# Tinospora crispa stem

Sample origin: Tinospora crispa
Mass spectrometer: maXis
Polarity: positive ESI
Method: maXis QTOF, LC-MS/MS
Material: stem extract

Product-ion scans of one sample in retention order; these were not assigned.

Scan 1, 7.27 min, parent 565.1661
- 379.080 / 100
- 337.068 / 46
- 403.075 / 42
- 397.089 / 36
- 325.076 / 34
- 493.115 / 34
- 391.084 / 32
- 409.093 / 32
- 451.098 / 28
- 434.095 / 25
- 380.088 / 25
- 404.086 / 24
- 338.077 / 24
- 351.088 / 23

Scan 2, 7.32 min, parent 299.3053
- 117.092 / 100
- 103.074 / 85
- 95.085 / 85
- 107.085 / 75
- 131.106 / 44
- 97.101 / 39
- 159.139 / 34
- 125.095 / 25
- 123.116 / 21
- 111.080 / 19
- 184.832 / 18
- 126.127 / 18
- 109.118 / 17
- 182.955 / 17

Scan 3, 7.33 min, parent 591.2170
- 411.144 / 100
- 574.199 / 40
- 190.043 / 33
- 573.194 / 27
- 323.372 / 24
- 411.995 / 23
- 383.247 / 22
- 290.928 / 20
- 231.905 / 20
- 491.004 / 20
- 296.129 / 19
- 377.811 / 19
- 413.230 / 19
- 364.928 / 18

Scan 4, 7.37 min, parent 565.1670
- 379.079 / 100
- 397.090 / 63
- 325.069 / 36
- 427.106 / 36
- 349.064 / 32
- 380.089 / 28
- 469.113 / 27
- 391.086 / 26
- 446.103 / 26
- 445.113 / 21
- 451.107 / 20
- 323.092 / 20
- 309.074 / 19
- 337.078 / 17

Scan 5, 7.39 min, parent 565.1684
- 379.081 / 100
- 409.090 / 39
- 295.058 / 36
- 337.070 / 34
- 361.071 / 29
- 397.095 / 24
- 140.069 / 23
- 410.091 / 21
- 529.144 / 20
- 457.111 / 19
- 451.098 / 17
- 422.089 / 17
- 427.102 / 17
- 445.091 / 17

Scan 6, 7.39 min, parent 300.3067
- 117.091 / 100
- 107.086 / 86
- 121.101 / 62
- 97.101 / 58
- 103.076 / 51
- 129.051 / 40
- 111.082 / 38
- 298.318 / 38
- 91.054 / 36
- 137.134 / 36
- 149.135 / 34
- 170.934 / 32
- 182.921 / 32
- 111.893 / 31

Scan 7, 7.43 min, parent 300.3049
- 107.086 / 100
- 103.075 / 92
- 117.091 / 72
- 187.169 / 30
- 139.112 / 27
- 110.961 / 26
- 267.867 / 26
- 94.075 / 23
- 193.904 / 23
- 127.112 / 21
- 97.967 / 21
- 168.925 / 21
- 184.978 / 21
- 215.061 / 21

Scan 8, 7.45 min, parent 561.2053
- 300.912 / 100
- 434.199 / 98
- 463.030 / 86
- 317.210 / 73
- 481.133 / 71
- 215.949 / 66
- 107.966 / 59
- 442.941 / 58
- 335.021 / 56
- 429.809 / 56
- 477.795 / 56
- 484.774 / 56
- 385.810 / 54
- 534.341 / 54

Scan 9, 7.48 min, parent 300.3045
- 103.075 / 100
- 166.944 / 50
- 117.091 / 44
- 135.118 / 34
- 107.085 / 31
- 131.107 / 25
- 111.079 / 24
- 186.930 / 20
- 111.118 / 19
- 202.893 / 18
- 121.104 / 17
- 152.986 / 15
- 86.953 / 15
- 163.152 / 14

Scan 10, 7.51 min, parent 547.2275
- 385.164 / 100
- 465.891 / 83
- 306.996 / 58
- 378.853 / 56
- 185.042 / 48
- 214.914 / 45
- 359.756 / 45
- 278.846 / 42
- 304.874 / 42
- 341.159 / 42
- 151.026 / 39
- 196.872 / 39
- 334.874 / 39
- 224.071 / 38

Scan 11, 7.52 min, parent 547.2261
- 277.052 / 100
- 282.961 / 94
- 386.169 / 82
- 482.702 / 73
- 320.831 / 71
- 357.366 / 69
- 295.875 / 65
- 451.849 / 63
- 234.991 / 59
- 277.815 / 59
- 440.757 / 57
- 159.049 / 55
- 413.167 / 55
- 335.866 / 53

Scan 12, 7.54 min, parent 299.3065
- 103.075 / 100
- 117.091 / 98
- 107.086 / 91
- 121.103 / 47
- 95.085 / 45
- 93.068 / 43
- 131.107 / 42
- 91.054 / 33
- 135.118 / 33
- 161.095 / 31
- 232.949 / 30
- 209.044 / 27
- 123.117 / 26
- 265.252 / 25

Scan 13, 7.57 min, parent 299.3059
- 117.091 / 100
- 103.076 / 96
- 93.070 / 68
- 121.102 / 51
- 131.104 / 48
- 97.102 / 29
- 97.064 / 25
- 107.083 / 24
- 142.865 / 24
- 118.063 / 22
- 140.066 / 21
- 189.972 / 20
- 136.920 / 20
- 263.936 / 20

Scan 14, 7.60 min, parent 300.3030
- 103.074 / 100
- 117.090 / 84
- 95.084 / 75
- 109.102 / 53
- 121.101 / 38
- 131.105 / 37
- 97.065 / 34
- 96.088 / 30
- 105.080 / 26
- 91.081 / 22
- 164.896 / 20
- 207.048 / 19
- 145.121 / 18
- 212.985 / 18

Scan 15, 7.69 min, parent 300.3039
- 117.090 / 100
- 103.074 / 87
- 109.099 / 65
- 111.115 / 52
- 111.079 / 49
- 97.103 / 46
- 121.103 / 44
- 149.132 / 40
- 93.069 / 38
- 97.064 / 34
- 91.055 / 29
- 261.144 / 29
- 116.930 / 28
- 95.085 / 28

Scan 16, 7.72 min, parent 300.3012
- 103.077 / 100
- 121.101 / 57
- 97.101 / 52
- 109.101 / 47
- 117.090 / 40
- 135.116 / 32
- 111.080 / 29
- 97.065 / 29
- 148.933 / 25
- 99.081 / 24
- 145.124 / 23
- 91.055 / 22
- 174.031 / 20
- 201.187 / 20

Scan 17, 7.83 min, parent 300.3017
- 117.091 / 100
- 135.116 / 88
- 95.086 / 68
- 103.076 / 54
- 219.015 / 49
- 149.132 / 46
- 131.105 / 43
- 215.201 / 38
- 122.104 / 30
- 138.018 / 30
- 175.040 / 30
- 93.069 / 29
- 143.022 / 27
- 157.042 / 26

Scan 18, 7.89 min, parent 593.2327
- 575.209 / 100
- 576.213 / 27
- 395.144 / 7
- 577.215 / 4
- 203.055 / 3
- 299.293 / 2

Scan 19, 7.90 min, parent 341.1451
- 299.293 / 100
- 105.032 / 98
- 121.100 / 94
- 95.086 / 63
- 149.131 / 44
- 277.120 / 41
- 157.100 / 39
- 168.087 / 38
- 189.057 / 36
- 300.842 / 35
- 109.102 / 34
- 127.992 / 34
- 155.086 / 34
- 103.075 / 33

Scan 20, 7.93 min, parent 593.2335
- 575.210 / 100
- 576.211 / 25
- 203.051 / 9
- 577.217 / 8
- 260.967 / 5
- 451.792 / 4
- 475.189 / 4
- 205.055 / 4
- 417.142 / 4
- 283.134 / 4
- 591.201 / 4
- 276.101 / 4
- 499.118 / 4
- 530.188 / 4

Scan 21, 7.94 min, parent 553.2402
- 341.139 / 100
- 201.091 / 94
- 323.130 / 84
- 261.113 / 64
- 277.121 / 63
- 229.085 / 60
- 247.096 / 53
- 306.124 / 51
- 295.136 / 48
- 215.107 / 42
- 214.917 / 35
- 119.085 / 32
- 287.103 / 30
- 251.103 / 28

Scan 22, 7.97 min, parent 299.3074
- 109.100 / 100
- 117.091 / 80
- 101.061 / 69
- 95.085 / 54
- 115.075 / 46
- 103.076 / 44
- 121.102 / 41
- 97.099 / 34
- 131.107 / 34
- 219.818 / 33
- 111.114 / 33
- 158.922 / 33
- 129.051 / 31
- 213.000 / 31

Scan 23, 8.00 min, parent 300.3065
- 117.091 / 100
- 103.075 / 73
- 145.124 / 42
- 131.106 / 40
- 93.069 / 36
- 107.085 / 35
- 211.942 / 35
- 111.118 / 34
- 149.131 / 31
- 166.947 / 31
- 95.100 / 25
- 116.006 / 22
- 97.066 / 21
- 113.939 / 21

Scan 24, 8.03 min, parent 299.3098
- 103.075 / 100
- 117.092 / 81
- 107.085 / 68
- 135.116 / 50
- 145.122 / 41
- 91.054 / 33
- 111.080 / 30
- 131.104 / 28
- 173.152 / 27
- 104.078 / 23
- 190.876 / 23
- 112.084 / 22
- 125.094 / 21
- 132.098 / 21

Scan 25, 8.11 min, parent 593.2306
- 531.220 / 100
- 413.156 / 62
- 203.051 / 29
- 416.139 / 15
- 533.237 / 14
- 532.224 / 14
- 414.167 / 13
- 120.989 / 13
- 351.157 / 13
- 204.058 / 12
- 326.094 / 11
- 299.296 / 11
- 527.206 / 11
- 485.969 / 10

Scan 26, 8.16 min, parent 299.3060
- 103.075 / 100
- 117.091 / 74
- 107.088 / 26
- 131.108 / 21
- 250.753 / 21
- 121.104 / 20
- 116.920 / 20
- 196.942 / 19
- 127.069 / 19
- 265.152 / 18
- 93.073 / 18
- 109.103 / 17
- 123.117 / 17
- 145.122 / 17

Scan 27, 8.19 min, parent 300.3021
- 117.090 / 100
- 121.101 / 49
- 97.063 / 38
- 95.084 / 32
- 125.098 / 25
- 97.100 / 22
- 109.101 / 21
- 135.120 / 20
- 235.915 / 20
- 89.059 / 20
- 98.070 / 19
- 175.075 / 19
- 91.052 / 18
- 98.974 / 17

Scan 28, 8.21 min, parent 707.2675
- 657.497 / 100
- 384.229 / 84
- 592.780 / 80
- 560.707 / 78
- 586.648 / 78
- 541.777 / 76
- 572.673 / 74
- 408.886 / 72
- 125.032 / 70
- 673.222 / 70
- 676.017 / 70
- 354.357 / 68
- 540.791 / 68
- 510.660 / 66

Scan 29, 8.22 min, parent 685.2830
- 295.135 / 100
- 323.129 / 98
- 341.138 / 91
- 229.092 / 53
- 278.121 / 46
- 277.121 / 43
- 422.831 / 41
- 601.700 / 40
- 247.093 / 37
- 259.116 / 37
- 513.874 / 36
- 261.114 / 32
- 272.130 / 30
- 358.327 / 30

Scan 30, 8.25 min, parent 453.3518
- 453.346 / 100
- 435.335 / 58
- 336.228 / 56
- 209.166 / 47
- 436.340 / 45
- 182.156 / 36
- 210.150 / 30
- 335.239 / 25
- 267.125 / 17
- 279.854 / 17
- 283.825 / 15
- 413.254 / 15
- 210.171 / 15
- 229.172 / 15

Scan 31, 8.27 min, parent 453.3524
- 210.147 / 100
- 435.335 / 99
- 226.192 / 79
- 209.166 / 67
- 210.173 / 52
- 227.189 / 49
- 286.847 / 44
- 388.814 / 38
- 436.340 / 38
- 356.136 / 37
- 96.080 / 36
- 211.154 / 36
- 327.276 / 34
- 141.977 / 33

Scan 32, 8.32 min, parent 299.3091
- 93.069 / 100
- 117.090 / 83
- 95.085 / 77
- 111.119 / 71
- 103.075 / 70
- 109.099 / 60
- 135.117 / 57
- 107.086 / 53
- 149.131 / 50
- 125.099 / 40
- 139.118 / 39
- 185.097 / 39
- 160.920 / 35
- 130.130 / 34

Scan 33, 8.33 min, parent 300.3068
- 103.076 / 100
- 107.086 / 73
- 118.110 / 31
- 125.097 / 31
- 121.103 / 30
- 166.947 / 30
- 292.889 / 30
- 91.044 / 29
- 180.868 / 29
- 278.995 / 28
- 154.978 / 26
- 97.102 / 25
- 173.155 / 25
- 105.018 / 24

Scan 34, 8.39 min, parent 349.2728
- 182.154 / 100
- 100.111 / 61
- 213.176 / 48
- 343.306 / 37
- 134.940 / 28
- 155.124 / 28
- 227.177 / 26
- 101.058 / 26
- 271.055 / 25
- 309.227 / 22
- 97.992 / 21
- 199.178 / 21
- 326.277 / 20
- 212.848 / 20

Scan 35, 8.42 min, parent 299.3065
- 103.076 / 100
- 117.090 / 82
- 121.103 / 30
- 95.085 / 27
- 93.072 / 21
- 109.100 / 18
- 131.108 / 16
- 185.052 / 16
- 107.087 / 15
- 233.035 / 15
- 140.000 / 14
- 111.118 / 14
- 125.095 / 14
- 229.227 / 14

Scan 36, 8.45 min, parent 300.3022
- 117.091 / 100
- 103.075 / 99
- 93.069 / 91
- 135.117 / 52
- 109.101 / 45
- 179.958 / 42
- 241.052 / 33
- 105.070 / 31
- 179.153 / 30
- 97.099 / 29
- 100.956 / 29
- 107.085 / 29
- 191.015 / 28
- 258.850 / 28

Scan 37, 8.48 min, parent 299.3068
- 103.075 / 100
- 109.101 / 60
- 95.086 / 46
- 107.088 / 39
- 111.080 / 29
- 97.101 / 27
- 117.092 / 23
- 97.062 / 20
- 121.101 / 20
- 132.938 / 17
- 115.073 / 17
- 229.951 / 17
- 95.010 / 16
- 112.084 / 16

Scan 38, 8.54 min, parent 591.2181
- 411.142 / 100
- 203.055 / 75
- 412.146 / 54
- 574.199 / 48
- 330.375 / 43
- 509.985 / 39
- 305.145 / 38
- 300.854 / 37
- 575.200 / 37
- 432.997 / 36
- 547.221 / 35
- 326.931 / 34
- 474.787 / 34
- 481.935 / 34

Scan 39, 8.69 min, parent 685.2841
- 341.140 / 100
- 305.118 / 58
- 323.128 / 49
- 391.179 / 34
- 295.133 / 28
- 337.146 / 27
- 373.170 / 24
- 392.179 / 24
- 277.122 / 21
- 205.087 / 18
- 229.085 / 18
- 247.097 / 18
- 355.160 / 18
- 261.124 / 17

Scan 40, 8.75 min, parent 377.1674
- 142.078 / 100
- 157.101 / 84
- 155.085 / 63
- 181.100 / 54
- 201.091 / 37
- 268.140 / 36
- 159.117 / 33
- 168.093 / 31
- 235.113 / 30
- 247.097 / 28
- 241.088 / 26
- 278.979 / 26
- 214.097 / 25
- 115.052 / 24

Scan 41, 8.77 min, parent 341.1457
- 299.293 / 100
- 117.090 / 50
- 159.138 / 32
- 295.134 / 30
- 300.298 / 29
- 104.078 / 29
- 173.099 / 27
- 105.033 / 26
- 107.087 / 26
- 153.890 / 26
- 207.117 / 25
- 249.126 / 25
- 109.106 / 24
- 163.075 / 23

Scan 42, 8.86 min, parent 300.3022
- 117.090 / 100
- 103.076 / 64
- 121.101 / 63
- 107.086 / 58
- 109.099 / 51
- 95.084 / 44
- 93.070 / 33
- 97.062 / 29
- 113.058 / 28
- 165.023 / 28
- 97.100 / 26
- 111.079 / 25
- 176.931 / 25
- 135.116 / 23

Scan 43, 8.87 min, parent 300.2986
- 117.091 / 100
- 103.075 / 63
- 121.100 / 56
- 107.086 / 48
- 131.108 / 32
- 95.086 / 31
- 111.080 / 30
- 139.121 / 22
- 105.070 / 22
- 145.121 / 21
- 127.968 / 20
- 176.948 / 19
- 157.027 / 18
- 235.120 / 18

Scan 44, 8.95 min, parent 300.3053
- 107.086 / 100
- 117.093 / 60
- 93.070 / 56
- 125.095 / 53
- 109.101 / 45
- 135.116 / 38
- 95.088 / 35
- 106.035 / 34
- 97.100 / 32
- 140.070 / 31
- 103.074 / 30
- 101.064 / 29
- 111.078 / 29
- 256.944 / 29

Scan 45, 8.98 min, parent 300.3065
- 103.075 / 100
- 117.090 / 46
- 111.079 / 42
- 107.086 / 37
- 93.072 / 29
- 95.086 / 28
- 113.061 / 24
- 258.936 / 24
- 99.082 / 23
- 252.889 / 23
- 97.067 / 21
- 135.116 / 21
- 159.137 / 21
- 164.953 / 19

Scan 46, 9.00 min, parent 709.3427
- 547.279 / 100
- 529.268 / 58
- 657.489 / 55
- 648.487 / 41
- 445.695 / 29
- 495.478 / 27
- 657.982 / 27
- 392.025 / 24
- 707.427 / 24
- 330.130 / 23
- 355.314 / 23
- 485.292 / 23
- 530.206 / 23
- 549.467 / 23

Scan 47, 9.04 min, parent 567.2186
- 341.137 / 100
- 323.127 / 86
- 295.133 / 53
- 305.117 / 41
- 277.123 / 24
- 247.096 / 23
- 355.154 / 22
- 229.087 / 22
- 261.112 / 18
- 249.128 / 16
- 337.143 / 15
- 267.137 / 12
- 313.141 / 12
- 342.141 / 12

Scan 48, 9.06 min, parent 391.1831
- 201.091 / 100
- 157.100 / 93
- 183.081 / 90
- 229.087 / 74
- 295.132 / 73
- 249.127 / 65
- 323.128 / 56
- 173.097 / 51
- 145.065 / 48
- 155.086 / 46
- 167.086 / 45
- 277.121 / 45
- 177.091 / 44
- 209.095 / 44

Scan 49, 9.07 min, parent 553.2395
- 341.138 / 100
- 323.127 / 80
- 295.133 / 62
- 305.117 / 47
- 247.096 / 46
- 229.086 / 29
- 277.123 / 26
- 249.128 / 24
- 296.136 / 22
- 324.131 / 21
- 342.142 / 18
- 201.091 / 18
- 261.114 / 17
- 306.121 / 15

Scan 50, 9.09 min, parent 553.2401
- 323.128 / 100
- 341.137 / 76
- 295.133 / 43
- 305.117 / 42
- 247.096 / 28
- 277.122 / 23
- 229.086 / 21
- 201.091 / 19
- 342.142 / 19
- 313.141 / 17
- 324.132 / 16
- 249.126 / 16
- 261.113 / 15
- 267.139 / 13

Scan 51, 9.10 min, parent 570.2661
- 341.139 / 100
- 323.129 / 92
- 305.118 / 61
- 295.134 / 58
- 355.153 / 40
- 201.091 / 40
- 337.143 / 34
- 324.131 / 31
- 277.120 / 29
- 229.086 / 27
- 251.141 / 26
- 247.095 / 25
- 313.141 / 24
- 279.139 / 23

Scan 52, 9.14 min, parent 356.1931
- 206.119 / 100
- 204.102 / 12
- 130.076 / 12
- 269.125 / 11
- 191.092 / 10
- 118.014 / 10
- 161.057 / 10
- 315.884 / 9
- 153.024 / 9
- 205.952 / 9
- 207.119 / 9
- 223.109 / 9
- 249.087 / 8
- 193.101 / 8

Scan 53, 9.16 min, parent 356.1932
- 206.118 / 100
- 207.121 / 21
- 191.097 / 5
- 174.090 / 4
- 325.242 / 4
- 155.085 / 4
- 121.060 / 4
- 157.110 / 4
- 178.899 / 4
- 160.076 / 4
- 164.918 / 4
- 201.082 / 4
- 163.089 / 3
- 131.105 / 3

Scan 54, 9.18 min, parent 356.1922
- 206.116 / 100
- 207.125 / 17
- 312.934 / 16
- 318.955 / 16
- 174.090 / 15
- 192.019 / 15
- 265.155 / 13
- 95.084 / 12
- 163.040 / 12
- 281.113 / 12
- 173.085 / 11
- 243.047 / 11
- 322.894 / 11
- 99.986 / 11

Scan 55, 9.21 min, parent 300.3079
- 103.076 / 100
- 107.085 / 59
- 121.102 / 54
- 117.092 / 40
- 101.060 / 36
- 109.100 / 30
- 104.079 / 27
- 139.113 / 27
- 115.959 / 24
- 97.063 / 23
- 159.137 / 21
- 125.095 / 20
- 295.832 / 20
- 129.073 / 20

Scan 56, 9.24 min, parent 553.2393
- 295.134 / 100
- 323.128 / 78
- 205.087 / 59
- 267.138 / 57
- 373.166 / 36
- 159.081 / 32
- 341.139 / 32
- 257.117 / 31
- 277.122 / 31
- 243.101 / 28
- 327.159 / 26
- 296.137 / 26
- 313.144 / 24
- 355.155 / 19

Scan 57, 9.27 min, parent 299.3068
- 103.076 / 100
- 109.102 / 89
- 117.092 / 84
- 107.084 / 69
- 96.090 / 59
- 95.087 / 48
- 135.115 / 47
- 93.069 / 45
- 111.082 / 37
- 182.993 / 32
- 202.986 / 28
- 125.094 / 28
- 165.978 / 27
- 267.163 / 26

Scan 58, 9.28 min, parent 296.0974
- 103.074 / 100
- 131.107 / 73
- 109.100 / 50
- 97.102 / 37
- 176.992 / 37
- 95.084 / 33
- 93.070 / 33
- 170.872 / 33
- 107.085 / 32
- 177.879 / 32
- 186.905 / 31
- 225.055 / 31
- 188.909 / 28
- 117.091 / 26

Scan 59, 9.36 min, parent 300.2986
- 121.102 / 100
- 103.074 / 97
- 117.091 / 67
- 131.107 / 40
- 129.090 / 38
- 125.095 / 35
- 107.085 / 31
- 163.036 / 25
- 223.099 / 25
- 205.078 / 24
- 161.095 / 24
- 176.942 / 23
- 187.173 / 21
- 139.860 / 20

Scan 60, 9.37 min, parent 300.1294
- 103.075 / 100
- 107.088 / 73
- 135.116 / 55
- 95.086 / 54
- 135.044 / 52
- 131.108 / 52
- 121.065 / 50
- 145.026 / 45
- 163.041 / 40
- 149.133 / 39
- 97.101 / 35
- 164.044 / 35
- 156.994 / 34
- 97.064 / 34

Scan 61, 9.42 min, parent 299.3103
- 103.075 / 100
- 117.091 / 37
- 121.101 / 37
- 97.101 / 30
- 125.096 / 21
- 95.086 / 16
- 135.116 / 15
- 149.129 / 15
- 290.060 / 15
- 109.064 / 14
- 141.070 / 14
- 166.946 / 13
- 187.178 / 13
- 182.991 / 12

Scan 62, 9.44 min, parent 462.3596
- 182.153 / 100
- 343.307 / 84
- 100.111 / 69
- 210.149 / 54
- 336.225 / 52
- 209.162 / 43
- 399.918 / 40
- 452.354 / 40
- 344.311 / 37
- 355.246 / 36
- 371.303 / 34
- 226.072 / 31
- 285.742 / 31
- 401.843 / 31

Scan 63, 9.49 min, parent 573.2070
- 405.112 / 100
- 294.932 / 85
- 360.202 / 78
- 203.051 / 70
- 455.721 / 70
- 346.939 / 68
- 570.750 / 65
- 176.889 / 58
- 368.874 / 57
- 316.776 / 55
- 323.019 / 55
- 494.142 / 55
- 378.875 / 53
- 406.857 / 53

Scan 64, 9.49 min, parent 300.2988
- 117.090 / 100
- 103.074 / 80
- 107.086 / 52
- 97.100 / 43
- 158.926 / 27
- 132.939 / 27
- 95.086 / 26
- 159.139 / 20
- 97.065 / 20
- 204.946 / 20
- 89.059 / 19
- 212.870 / 19
- 132.902 / 18
- 97.981 / 17

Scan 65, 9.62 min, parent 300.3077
- 117.091 / 100
- 103.074 / 77
- 166.944 / 43
- 141.118 / 37
- 140.069 / 37
- 149.135 / 35
- 121.109 / 34
- 111.081 / 30
- 97.065 / 30
- 133.100 / 29
- 182.157 / 29
- 109.101 / 28
- 186.828 / 26
- 194.944 / 26

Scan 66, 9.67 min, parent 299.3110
- 103.074 / 100
- 117.091 / 80
- 107.084 / 38
- 109.099 / 34
- 121.104 / 34
- 111.118 / 32
- 143.105 / 30
- 182.951 / 30
- 190.918 / 29
- 97.062 / 29
- 135.119 / 27
- 182.151 / 27
- 127.883 / 25
- 160.989 / 22

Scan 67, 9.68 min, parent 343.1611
- 131.085 / 100
- 159.080 / 62
- 157.101 / 36
- 251.137 / 21
- 297.147 / 18
- 211.119 / 17
- 117.070 / 16
- 169.063 / 16
- 128.060 / 16
- 118.072 / 15
- 125.061 / 15
- 103.053 / 14
- 236.118 / 14
- 116.065 / 14

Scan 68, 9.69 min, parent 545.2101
- 365.135 / 100
- 203.054 / 68
- 545.202 / 40
- 383.146 / 36
- 204.055 / 19
- 366.138 / 9
- 352.012 / 9
- 429.483 / 8
- 175.063 / 7
- 256.822 / 7
- 352.796 / 6
- 327.969 / 6
- 348.872 / 6
- 232.930 / 5

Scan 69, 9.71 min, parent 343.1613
- 131.086 / 100
- 159.080 / 61
- 251.143 / 40
- 129.070 / 32
- 185.097 / 28
- 131.050 / 26
- 157.101 / 24
- 105.069 / 24
- 183.118 / 20
- 229.123 / 20
- 187.073 / 18
- 143.085 / 17
- 297.147 / 17
- 137.059 / 17

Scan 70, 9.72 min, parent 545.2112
- 365.136 / 100
- 203.053 / 90
- 383.147 / 27
- 366.140 / 21
- 299.154 / 10
- 204.059 / 9
- 325.147 / 8
- 373.036 / 7
- 384.148 / 7
- 399.777 / 7
- 459.130 / 7
- 241.951 / 6
- 401.144 / 6
- 318.173 / 6

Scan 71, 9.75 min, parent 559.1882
- 383.144 / 100
- 365.136 / 69
- 366.138 / 32
- 332.853 / 27
- 214.147 / 24
- 423.871 / 24
- 265.104 / 22
- 348.081 / 21
- 424.740 / 21
- 348.157 / 20
- 429.917 / 20
- 217.025 / 19
- 252.154 / 19
- 301.135 / 19

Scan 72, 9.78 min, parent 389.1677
- 149.022 / 100
- 259.810 / 39
- 313.199 / 39
- 150.029 / 35
- 287.804 / 34
- 311.129 / 31
- 124.968 / 29
- 110.975 / 29
- 265.197 / 29
- 134.104 / 26
- 201.083 / 26
- 375.134 / 26
- 170.979 / 26
- 111.047 / 25

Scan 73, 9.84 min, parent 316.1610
- 137.059 / 100
- 121.064 / 99
- 100.991 / 34
- 302.932 / 25
- 215.812 / 23
- 156.889 / 21
- 149.012 / 20
- 149.059 / 18
- 299.187 / 18
- 140.001 / 17
- 165.922 / 17
- 245.108 / 16
- 132.023 / 16
- 148.985 / 16

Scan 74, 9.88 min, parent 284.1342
- 121.065 / 100
- 119.049 / 74
- 147.042 / 44
- 262.935 / 29
- 101.949 / 23
- 189.949 / 23
- 263.123 / 23
- 243.850 / 22
- 171.061 / 21
- 184.111 / 20
- 246.954 / 20
- 91.052 / 19
- 152.952 / 18
- 107.087 / 17

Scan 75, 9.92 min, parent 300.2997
- 107.085 / 100
- 95.085 / 81
- 135.117 / 60
- 121.100 / 54
- 117.092 / 52
- 103.075 / 43
- 131.106 / 40
- 111.080 / 34
- 171.011 / 32
- 133.932 / 25
- 149.131 / 25
- 98.105 / 24
- 105.078 / 24
- 205.194 / 23

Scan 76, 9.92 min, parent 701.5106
- 701.493 / 100
- 701.364 / 1
- 701.700 / 1

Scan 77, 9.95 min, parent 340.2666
- 100.112 / 100
- 182.154 / 75
- 210.149 / 34
- 209.165 / 31
- 141.115 / 26
- 326.279 / 22
- 199.179 / 19
- 213.177 / 17
- 227.176 / 15
- 183.158 / 13
- 226.191 / 11
- 111.044 / 8
- 128.071 / 8
- 117.137 / 7

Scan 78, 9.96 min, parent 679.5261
- 661.501 / 100
- 662.504 / 42
- 435.331 / 26
- 336.229 / 22
- 452.360 / 22
- 436.323 / 21
- 326.280 / 14
- 643.491 / 12
- 663.508 / 11
- 209.167 / 9
- 562.400 / 8
- 644.498 / 7
- 337.212 / 6
- 552.452 / 6

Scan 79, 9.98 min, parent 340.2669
- 100.112 / 100
- 182.154 / 64
- 209.165 / 32
- 111.044 / 29
- 213.178 / 26
- 141.115 / 25
- 227.176 / 20
- 199.180 / 15
- 210.148 / 15
- 128.071 / 14
- 326.282 / 13
- 183.156 / 11
- 299.296 / 10
- 117.138 / 9

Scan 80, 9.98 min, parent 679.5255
- 661.495 / 100
- 435.332 / 49
- 627.146 / 35
- 562.396 / 26
- 662.501 / 25
- 326.277 / 24
- 453.344 / 20
- 489.146 / 18
- 336.226 / 17
- 609.188 / 17
- 436.319 / 16
- 552.449 / 16
- 337.212 / 15
- 377.110 / 15

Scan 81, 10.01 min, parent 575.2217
- 397.166 / 100
- 203.053 / 57
- 395.150 / 38
- 396.148 / 35
- 300.736 / 32
- 364.845 / 30
- 291.933 / 26
- 219.059 / 25
- 222.139 / 25
- 399.139 / 25
- 410.056 / 25
- 309.211 / 24
- 317.960 / 24
- 396.809 / 24

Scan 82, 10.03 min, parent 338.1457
- 322.108 / 100
- 323.113 / 91
- 299.293 / 78
- 103.074 / 57
- 117.092 / 48
- 308.089 / 47
- 294.111 / 46
- 280.095 / 37
- 279.088 / 33
- 209.165 / 32
- 300.300 / 32
- 295.111 / 31
- 103.989 / 30
- 307.087 / 29

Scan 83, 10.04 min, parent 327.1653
- 137.060 / 100
- 163.076 / 39
- 131.048 / 30
- 133.063 / 28
- 103.052 / 26
- 122.036 / 25
- 135.078 / 24
- 151.073 / 22
- 115.064 / 18
- 138.060 / 18
- 147.081 / 17
- 212.872 / 15
- 178.925 / 15
- 174.956 / 13

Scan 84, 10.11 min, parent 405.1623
- 373.129 / 100
- 281.119 / 62
- 185.094 / 51
- 299.128 / 47
- 153.027 / 40
- 169.102 / 40
- 168.863 / 40
- 355.116 / 40
- 362.891 / 40
- 203.107 / 39
- 235.109 / 38
- 309.111 / 38
- 370.867 / 38
- 299.183 / 36

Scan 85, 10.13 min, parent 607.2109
- 427.134 / 100
- 445.148 / 65
- 589.192 / 52
- 329.185 / 42
- 454.759 / 39
- 267.108 / 37
- 494.951 / 37
- 310.982 / 34
- 409.174 / 33
- 199.113 / 32
- 321.112 / 32
- 261.111 / 31
- 231.120 / 30
- 293.150 / 30

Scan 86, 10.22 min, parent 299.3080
- 103.075 / 100
- 117.089 / 91
- 95.086 / 55
- 139.110 / 46
- 119.086 / 41
- 93.069 / 39
- 158.930 / 32
- 107.091 / 29
- 152.969 / 29
- 212.928 / 25
- 128.984 / 24
- 91.054 / 24
- 92.058 / 22
- 121.960 / 22

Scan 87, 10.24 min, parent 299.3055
- 117.090 / 100
- 111.079 / 73
- 121.100 / 69
- 93.068 / 57
- 131.107 / 40
- 103.074 / 38
- 145.124 / 33
- 95.089 / 31
- 135.117 / 31
- 118.093 / 30
- 107.083 / 29
- 97.103 / 27
- 163.150 / 25
- 97.067 / 24

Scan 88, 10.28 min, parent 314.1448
- 121.065 / 100
- 145.029 / 89
- 117.033 / 56
- 177.054 / 50
- 103.053 / 39
- 178.058 / 26
- 146.032 / 25
- 91.054 / 16
- 93.067 / 12
- 186.922 / 8
- 147.044 / 7
- 122.066 / 7
- 227.884 / 7
- 168.976 / 7

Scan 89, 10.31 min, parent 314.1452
- 145.028 / 100
- 121.065 / 68
- 177.054 / 65
- 117.033 / 57
- 103.054 / 16
- 146.033 / 9
- 122.068 / 8
- 149.060 / 8
- 178.058 / 7
- 93.069 / 5
- 134.038 / 4
- 118.037 / 4
- 89.038 / 4
- 91.057 / 3

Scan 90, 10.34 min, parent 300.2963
- 103.075 / 100
- 117.090 / 72
- 166.942 / 23
- 149.130 / 20
- 111.116 / 17
- 300.298 / 17
- 91.054 / 16
- 95.087 / 13
- 175.112 / 13
- 167.143 / 13
- 171.011 / 12
- 234.003 / 11
- 136.029 / 11
- 146.941 / 11

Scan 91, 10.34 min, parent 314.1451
- 145.028 / 100
- 121.064 / 91
- 177.055 / 54
- 117.033 / 37
- 149.060 / 13
- 146.032 / 11
- 103.054 / 10
- 122.067 / 10
- 93.069 / 7
- 91.054 / 5
- 178.058 / 5
- 92.057 / 4
- 118.037 / 3
- 134.037 / 3
